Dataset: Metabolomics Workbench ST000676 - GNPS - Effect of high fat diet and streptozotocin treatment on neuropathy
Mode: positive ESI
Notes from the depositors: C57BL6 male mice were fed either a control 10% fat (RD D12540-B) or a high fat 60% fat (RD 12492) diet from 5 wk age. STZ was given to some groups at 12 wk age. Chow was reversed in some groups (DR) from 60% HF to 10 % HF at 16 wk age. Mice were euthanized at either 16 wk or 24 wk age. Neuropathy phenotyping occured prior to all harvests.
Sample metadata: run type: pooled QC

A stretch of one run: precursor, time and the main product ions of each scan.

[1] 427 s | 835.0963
146.983	8
184.073	28
629.555	20
630.552	4
651.531	100
652.505	5
652.531	16
775.521	97
776.505	5
776.540	17

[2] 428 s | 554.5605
253.271	3
264.268	24
265.272	37
266.275	19
282.280	3
283.282	5
284.286	3
506.519	3
518.521	9
534.527	3
535.529	2
536.532	100

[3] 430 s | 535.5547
252.267	9
253.272	9
264.269	96
265.272	100
270.279	2
282.279	14
283.282	13
505.521	7
517.520	20

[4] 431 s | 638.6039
271.209	1
279.121	1
283.261	10
311.293	13
335.182	1
453.112	1
509.186	5
509.220	1
565.238	3
620.589	1
621.308	17
621.359	2
636.573	1
638.608	100

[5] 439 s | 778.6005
294.314	3
307.300	4
361.272	20
387.290	100
389.308	3
392.291	45
418.309	14
484.286	2
510.298	6
579.537	3
637.552	48
760.555	2
760.585	3

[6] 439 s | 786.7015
124.999	4
184.073	100
185.076	26
768.647	9
784.140	5

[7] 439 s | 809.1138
86.099	3
166.062	5
184.071	77
580.548	12
603.565	4
624.571	16
624.600	3
625.573	100
625.601	3
748.551	15
748.599	7
749.555	74
749.588	38
750.596	7
784.573	8
784.600	6
807.605	25
809.120	36

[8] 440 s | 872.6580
184.073	14
219.174	1
785.523	1
785.647	1
789.617	3
799.521	1
813.541	1
813.567	1
813.637	1
814.623	40
855.605	1
872.654	100

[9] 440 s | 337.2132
59.063	100
67.054	5
279.085	7

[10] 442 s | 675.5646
59.062	10
184.072	5
184.078	3
259.204	1
617.191	4
657.571	2
658.543	3
675.565	100

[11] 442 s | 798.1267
124.998	3
184.073	100
185.077	11
655.563	5
656.572	31
657.574	8
657.609	3
784.608	3
785.634	3
785.657	2
788.616	4
795.082	3

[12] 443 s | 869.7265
184.074	12
811.666	100
869.715	16
